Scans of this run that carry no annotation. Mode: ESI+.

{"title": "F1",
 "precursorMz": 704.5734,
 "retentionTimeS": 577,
 "mass": [105.032, 163.074, 261.105, 267.228, 281.247, 309.276, 310.282, 343.151, 365.134, 366.136, 687.565, 701.517, 702.623],
 "height": [0.04, 0.07, 0.04, 0.02, 0.11, 0.14, 0.03, 0.05, 1.00, 0.16, 0.02, 0.03, 0.10]}

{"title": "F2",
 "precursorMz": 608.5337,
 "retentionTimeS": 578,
 "mass": [262.250, 263.253, 267.147, 279.203, 281.243, 309.278, 365.133, 366.137, 572.538, 573.543, 590.548, 591.555, 605.503, 606.505],
 "height": [0.41, 0.18, 0.16, 0.18, 0.14, 0.17, 0.18, 0.17, 0.32, 0.24, 1.00, 0.44, 0.21, 0.27]}

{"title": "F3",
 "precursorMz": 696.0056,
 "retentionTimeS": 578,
 "mass": [115.075, 115.110, 117.089, 173.152, 231.194, 234.178, 255.230, 371.237, 685.016, 685.513, 686.510, 693.529, 694.031, 696.007],
 "height": [0.02, 0.06, 0.07, 0.12, 0.03, 0.03, 0.03, 0.03, 0.07, 0.05, 0.03, 1.00, 0.62, 0.67]}

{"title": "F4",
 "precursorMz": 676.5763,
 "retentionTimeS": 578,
 "mass": [163.072, 241.210, 255.232, 269.246, 281.247, 283.262, 284.265, 309.277, 337.102, 338.103, 365.135, 366.138, 673.505, 675.010],
 "height": [0.08, 0.10, 0.20, 0.08, 0.07, 0.32, 0.12, 0.08, 0.60, 0.17, 1.00, 0.14, 0.14, 0.07]}

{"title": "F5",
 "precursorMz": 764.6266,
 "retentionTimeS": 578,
 "mass": [117.090, 169.088, 173.149, 182.108, 253.218, 281.244, 283.261, 284.264, 309.265, 365.132, 398.275, 760.663, 761.672, 762.647],
 "height": [0.07, 0.08, 0.10, 0.08, 0.07, 0.08, 1.00, 0.23, 0.09, 0.10, 0.07, 0.10, 0.09, 0.13]}

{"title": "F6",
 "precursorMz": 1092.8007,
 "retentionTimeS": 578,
 "mass": [93.068, 95.081, 124.117, 137.128, 149.129, 289.935, 309.275, 310.281, 311.292, 353.302, 619.480, 675.466, 1089.797, 1090.776],
 "height": [0.04, 0.06, 0.04, 0.04, 0.06, 0.04, 1.00, 0.21, 0.07, 0.06, 0.04, 0.05, 0.06, 0.05]}

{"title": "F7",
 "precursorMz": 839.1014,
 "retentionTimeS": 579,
 "mass": [115.109, 117.091, 173.152, 227.199, 231.196, 269.248, 270.251, 309.275, 337.099, 365.133, 587.464, 835.703, 836.715, 837.284],
 "height": [0.57, 0.38, 0.56, 0.83, 0.26, 0.72, 0.32, 0.47, 0.40, 0.34, 0.30, 0.70, 1.00, 0.32]}

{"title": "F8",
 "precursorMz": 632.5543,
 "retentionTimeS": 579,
 "mass": [183.208, 241.210, 242.218, 245.227, 253.212, 269.242, 270.246, 283.262, 284.264, 297.276, 433.346, 550.517, 615.553, 630.542],
 "height": [0.10, 0.14, 0.13, 0.09, 0.10, 0.34, 0.11, 1.00, 0.31, 0.16, 0.16, 0.09, 0.27, 0.47]}

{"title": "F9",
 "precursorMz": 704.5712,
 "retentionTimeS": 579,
 "mass": [163.073, 281.247, 309.276, 310.284, 311.288, 337.099, 343.150, 365.133, 366.138, 367.145, 575.451, 701.527, 702.542, 702.621],
 "height": [0.08, 0.08, 0.17, 0.05, 0.03, 0.04, 0.03, 1.00, 0.26, 0.03, 0.03, 0.04, 0.05, 0.07]}

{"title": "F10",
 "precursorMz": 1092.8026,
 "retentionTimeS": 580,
 "mass": [95.085, 115.111, 128.075, 133.056, 283.263, 309.276, 310.280, 338.310, 353.319, 370.271, 387.151, 392.308, 545.340, 611.332],
 "height": [0.05, 0.05, 0.06, 0.05, 0.05, 1.00, 0.20, 0.05, 0.05, 0.04, 0.04, 0.05, 0.04, 0.04]}

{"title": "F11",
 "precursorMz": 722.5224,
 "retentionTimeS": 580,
 "mass": [115.106, 173.149, 175.131, 277.173, 283.259, 284.261, 337.098, 377.224, 381.107, 718.618, 720.223, 720.489, 720.562, 720.624],
 "height": [0.11, 0.16, 0.10, 0.12, 1.00, 0.20, 0.10, 0.11, 0.14, 0.18, 0.10, 0.10, 0.17, 0.33]}

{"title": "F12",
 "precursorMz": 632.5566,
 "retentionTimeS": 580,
 "mass": [123.082, 123.117, 134.058, 241.213, 242.215, 269.247, 283.260, 284.263, 297.272, 337.099, 365.132, 433.349, 615.552, 630.543],
 "height": [0.10, 0.16, 0.10, 0.29, 0.15, 0.41, 1.00, 0.34, 0.11, 0.13, 0.10, 0.28, 0.13, 0.30]}

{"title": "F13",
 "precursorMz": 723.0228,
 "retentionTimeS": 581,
 "mass": [115.109, 173.151, 283.260, 284.265, 365.132, 381.109, 429.281, 587.466, 714.035, 719.487, 719.608, 720.636, 720.882, 721.312],
 "height": [0.35, 0.42, 1.00, 0.37, 0.34, 0.52, 0.21, 0.21, 0.31, 0.18, 0.19, 0.78, 0.23, 0.93]}

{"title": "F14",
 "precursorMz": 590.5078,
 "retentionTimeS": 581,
 "mass": [145.098, 227.196, 255.229, 256.233, 257.234, 262.257, 283.260, 284.262, 365.142, 395.362, 571.524, 573.509, 587.462, 588.559],
 "height": [0.12, 0.25, 1.00, 0.28, 0.08, 0.09, 0.98, 0.26, 0.16, 0.24, 0.10, 0.20, 0.10, 0.19]}

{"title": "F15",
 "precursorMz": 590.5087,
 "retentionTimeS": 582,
 "mass": [199.167, 227.199, 229.169, 241.214, 255.230, 256.234, 283.260, 284.264, 337.102, 365.135, 389.320, 571.527, 572.533, 573.508],
 "height": [0.10, 0.22, 0.04, 0.06, 1.00, 0.12, 0.39, 0.12, 0.07, 0.06, 0.06, 0.10, 0.04, 0.13]}

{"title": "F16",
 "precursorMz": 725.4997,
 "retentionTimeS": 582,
 "mass": [115.109, 117.089, 173.152, 284.267, 337.102, 365.133, 381.102, 714.028, 714.544, 715.043, 722.326, 722.550, 723.052, 723.556],
 "height": [0.10, 0.05, 0.12, 0.04, 0.08, 0.06, 0.04, 0.07, 0.06, 0.05, 0.06, 0.78, 1.00, 0.43]}

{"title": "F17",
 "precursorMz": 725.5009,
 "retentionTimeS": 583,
 "mass": [115.110, 117.090, 173.152, 175.132, 231.193, 233.172, 337.103, 714.034, 714.536, 715.034, 722.549, 722.632, 723.051, 723.554],
 "height": [0.06, 0.03, 0.12, 0.02, 0.05, 0.05, 0.02, 0.05, 0.06, 0.04, 0.72, 0.02, 1.00, 0.37]}

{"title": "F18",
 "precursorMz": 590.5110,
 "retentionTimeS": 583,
 "mass": [199.168, 200.173, 227.198, 228.203, 255.230, 256.231, 283.259, 284.262, 389.320, 571.524, 573.507, 574.510, 575.505, 588.554],
 "height": [0.08, 0.07, 0.22, 0.11, 1.00, 0.21, 0.69, 0.17, 0.06, 0.06, 0.12, 0.06, 0.05, 0.05]}

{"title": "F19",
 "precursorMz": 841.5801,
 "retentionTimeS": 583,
 "mass": [115.110, 117.088, 173.152, 227.198, 231.189, 234.177, 269.246, 283.258, 545.360, 662.614, 837.700, 838.634, 839.136, 839.636],
 "height": [0.23, 0.15, 0.30, 0.11, 0.09, 0.09, 0.09, 0.09, 0.08, 0.08, 0.11, 1.00, 0.71, 0.58]}

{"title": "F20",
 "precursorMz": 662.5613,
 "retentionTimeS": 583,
 "mass": [173.156, 227.197, 231.193, 255.229, 256.232, 269.248, 283.261, 284.263, 309.274, 310.279, 619.457, 645.560, 659.595, 660.579],
 "height": [0.18, 0.24, 0.16, 0.21, 0.19, 0.24, 1.00, 0.40, 0.16, 0.21, 0.22, 0.17, 0.19, 0.28]}

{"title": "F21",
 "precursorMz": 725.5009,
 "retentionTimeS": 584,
 "mass": [115.110, 117.089, 173.152, 174.153, 231.192, 233.173, 269.718, 714.036, 714.535, 715.044, 722.551, 723.054, 723.554],
 "height": [0.08, 0.09, 0.12, 0.02, 0.06, 0.05, 0.04, 0.09, 0.04, 0.05, 0.79, 1.00, 0.49]}

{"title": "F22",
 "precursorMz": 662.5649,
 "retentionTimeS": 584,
 "mass": [225.183, 227.198, 228.202, 255.229, 256.230, 270.248, 281.247, 282.249, 283.259, 284.264, 309.280, 365.133, 619.464, 660.574],
 "height": [0.10, 0.35, 0.21, 0.26, 0.17, 0.10, 0.29, 0.10, 1.00, 0.26, 0.19, 0.11, 0.14, 0.31]}

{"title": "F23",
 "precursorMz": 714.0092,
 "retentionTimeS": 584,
 "mass": [173.153, 177.091, 231.198, 255.233, 269.718, 291.214, 298.733, 307.261, 309.283, 377.189, 549.446, 710.513, 711.512, 711.593],
 "height": [1.00, 0.35, 0.37, 0.31, 0.68, 0.47, 0.73, 0.37, 0.39, 0.44, 0.44, 0.37, 0.35, 0.61]}

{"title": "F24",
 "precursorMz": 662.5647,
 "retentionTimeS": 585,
 "mass": [133.085, 149.093, 225.181, 227.199, 255.229, 269.241, 281.245, 283.261, 284.265, 309.278, 365.135, 658.599, 659.599, 660.576],
 "height": [0.09, 0.10, 0.16, 0.30, 0.29, 0.18, 0.40, 1.00, 0.29, 0.09, 0.09, 0.12, 0.16, 0.46]}

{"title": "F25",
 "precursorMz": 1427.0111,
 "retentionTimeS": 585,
 "mass": [101.100, 115.110, 117.087, 173.151, 175.133, 299.058, 320.189, 380.232, 522.817, 594.508, 633.506, 647.444, 859.757, 1412.033],
 "height": [0.63, 1.00, 0.83, 0.97, 0.89, 0.71, 0.63, 0.60, 0.60, 0.66, 0.63, 0.63, 0.71, 0.66]}

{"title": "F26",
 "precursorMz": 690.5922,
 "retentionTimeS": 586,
 "mass": [177.163, 255.230, 257.239, 269.246, 270.251, 283.263, 298.278, 309.274, 310.282, 325.218, 354.032, 687.513, 688.024, 688.516],
 "height": [0.08, 1.00, 0.10, 0.26, 0.09, 0.19, 0.08, 0.87, 0.11, 0.10, 0.08, 0.34, 0.21, 0.14]}

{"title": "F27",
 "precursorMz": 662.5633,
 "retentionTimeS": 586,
 "mass": [109.096, 121.100, 227.201, 255.229, 269.245, 281.244, 283.261, 284.262, 301.277, 365.141, 459.364, 460.364, 659.602, 660.572],
 "height": [0.17, 0.21, 0.58, 0.46, 0.23, 0.71, 1.00, 0.30, 0.15, 0.26, 0.16, 0.15, 0.18, 0.82]}

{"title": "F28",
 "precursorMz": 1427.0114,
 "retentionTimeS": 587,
 "mass": [97.062, 115.110, 117.090, 173.153, 174.158, 259.172, 261.112, 272.041, 365.123, 621.723, 631.547, 830.639, 857.752, 1225.181],
 "height": [0.31, 0.58, 0.52, 1.00, 0.38, 0.35, 0.32, 0.35, 0.38, 0.39, 0.32, 0.34, 0.51, 0.30]}

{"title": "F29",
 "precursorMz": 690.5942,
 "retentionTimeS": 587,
 "mass": [255.230, 256.236, 269.247, 270.245, 283.262, 284.267, 297.276, 309.278, 310.281, 333.952, 365.138, 687.514, 688.018, 688.518],
 "height": [1.00, 0.19, 0.18, 0.13, 0.45, 0.09, 0.12, 0.71, 0.34, 0.09, 0.19, 0.29, 0.32, 0.20]}

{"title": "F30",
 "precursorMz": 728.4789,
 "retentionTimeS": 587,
 "mass": [115.111, 173.153, 174.154, 231.192, 337.101, 724.562, 725.030, 725.531, 726.033, 726.533],
 "height": [0.04, 0.08, 0.03, 0.03, 0.02, 0.03, 0.69, 1.00, 0.51, 0.14]}

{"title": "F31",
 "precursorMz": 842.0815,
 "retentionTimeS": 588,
 "mass": [115.110, 173.153, 174.160, 175.131, 217.175, 227.197, 231.193, 233.174, 281.241, 337.106, 838.637, 839.137, 839.642, 840.140],
 "height": [0.11, 0.33, 0.09, 0.16, 0.09, 0.10, 0.18, 0.11, 0.10, 0.23, 1.00, 0.96, 0.99, 0.55]}

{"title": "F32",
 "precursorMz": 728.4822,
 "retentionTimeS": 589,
 "mass": [115.148, 173.207, 717.246, 724.786, 725.259, 725.761, 726.263, 726.764],
 "height": [0.03, 0.08, 0.03, 0.03, 0.63, 1.00, 0.52, 0.15]}

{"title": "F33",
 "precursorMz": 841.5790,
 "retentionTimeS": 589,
 "mass": [115.146, 117.129, 173.207, 175.183, 231.270, 233.248, 289.325, 291.309, 325.296, 365.248, 429.433, 838.900, 839.404, 839.904],
 "height": [0.12, 0.19, 0.29, 0.07, 0.09, 0.06, 0.05, 0.06, 0.06, 0.18, 0.06, 0.62, 1.00, 0.73]}

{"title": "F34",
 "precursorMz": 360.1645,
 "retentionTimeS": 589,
 "mass": [105.065, 106.067, 151.027, 163.126, 164.129, 217.156, 316.261],
 "height": [0.37, 0.05, 0.02, 1.00, 0.10, 0.02, 0.02]}

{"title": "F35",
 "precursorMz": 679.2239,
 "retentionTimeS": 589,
 "mass": [133.143, 255.310, 270.307, 283.353, 337.210, 338.214, 339.221, 342.359, 361.343, 365.250, 366.253, 367.258, 379.362, 676.822],
 "height": [0.03, 0.04, 0.05, 0.11, 0.49, 0.14, 0.05, 0.03, 0.04, 1.00, 0.29, 0.05, 0.05, 0.07]}

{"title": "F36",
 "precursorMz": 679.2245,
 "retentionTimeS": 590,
 "mass": [130.027, 133.138, 283.351, 284.354, 337.209, 338.119, 338.215, 339.216, 343.264, 365.249, 366.253, 367.260, 675.736, 676.821],
 "height": [0.04, 0.03, 0.06, 0.04, 0.68, 0.03, 0.17, 0.05, 0.03, 1.00, 0.35, 0.05, 0.03, 0.07]}

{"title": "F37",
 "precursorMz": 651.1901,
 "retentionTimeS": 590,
 "mass": [99.107, 183.160, 227.273, 228.272, 235.227, 255.310, 283.348, 309.370, 337.207, 338.213, 382.979, 442.005, 647.682, 648.786],
 "height": [0.09, 0.06, 0.09, 0.05, 0.06, 0.15, 0.15, 0.06, 1.00, 0.37, 0.05, 0.06, 0.06, 0.12]}

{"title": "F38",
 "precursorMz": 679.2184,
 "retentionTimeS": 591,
 "mass": [173.149, 261.105, 270.973, 272.205, 283.260, 284.264, 335.181, 337.103, 338.105, 365.133, 366.138, 676.606, 677.564, 677.611],
 "height": [0.06, 0.04, 0.04, 0.04, 0.19, 0.05, 0.04, 0.63, 0.22, 1.00, 0.30, 0.06, 0.06, 0.06]}

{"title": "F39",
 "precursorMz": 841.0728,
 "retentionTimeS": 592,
 "mass": [115.111, 117.089, 173.151, 174.157, 227.202, 233.170, 261.109, 337.105, 365.130, 434.352, 664.624, 682.629, 838.632, 839.137],
 "height": [0.11, 0.13, 0.24, 0.13, 0.11, 0.12, 0.13, 0.28, 0.14, 0.11, 0.28, 0.17, 0.92, 1.00]}

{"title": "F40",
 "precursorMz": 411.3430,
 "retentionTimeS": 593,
 "mass": [95.086, 107.084, 107.965, 109.062, 111.116, 123.083, 127.056, 177.123, 216.918, 247.243, 275.272, 324.795, 393.349, 395.392],
 "height": [0.97, 0.64, 0.61, 0.61, 0.94, 0.76, 0.61, 0.67, 0.85, 0.73, 1.00, 0.64, 0.64, 0.79]}

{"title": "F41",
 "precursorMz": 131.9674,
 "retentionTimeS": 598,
 "mass": [89.006, 92.005, 97.988, 99.011, 110.017, 111.020, 111.971, 113.962, 114.104, 115.960, 116.971, 126.973, 128.961, 131.971],
 "height": [0.14, 0.11, 0.09, 0.30, 0.19, 0.14, 0.10, 1.00, 0.11, 0.25, 0.14, 0.09, 0.09, 0.38]}

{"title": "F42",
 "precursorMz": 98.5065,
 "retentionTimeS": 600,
 "mass": [89.304, 89.505, 90.005, 91.506],
 "height": [0.26, 1.00, 0.22, 0.25]}

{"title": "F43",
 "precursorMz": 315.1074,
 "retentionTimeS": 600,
 "mass": [105.031, 106.036, 139.077, 149.057, 150.059, 177.089, 185.897, 203.906, 208.890, 225.125, 266.907, 271.094, 275.010, 298.886],
 "height": [0.29, 0.10, 0.08, 1.00, 0.06, 0.13, 0.06, 0.09, 0.06, 0.06, 0.09, 0.08, 0.06, 0.06]}

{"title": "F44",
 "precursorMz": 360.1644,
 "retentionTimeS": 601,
 "mass": [105.028, 106.031, 162.117, 163.067, 164.071, 165.078, 172.997, 221.899, 249.071, 262.919, 280.859, 301.129, 318.928, 332.207],
 "height": [0.29, 0.08, 0.02, 1.00, 0.12, 0.02, 0.02, 0.02, 0.03, 0.03, 0.02, 0.02, 0.02, 0.02]}

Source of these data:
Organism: Homo sapiens
MS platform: maXis
Material: skin swab
Dataset: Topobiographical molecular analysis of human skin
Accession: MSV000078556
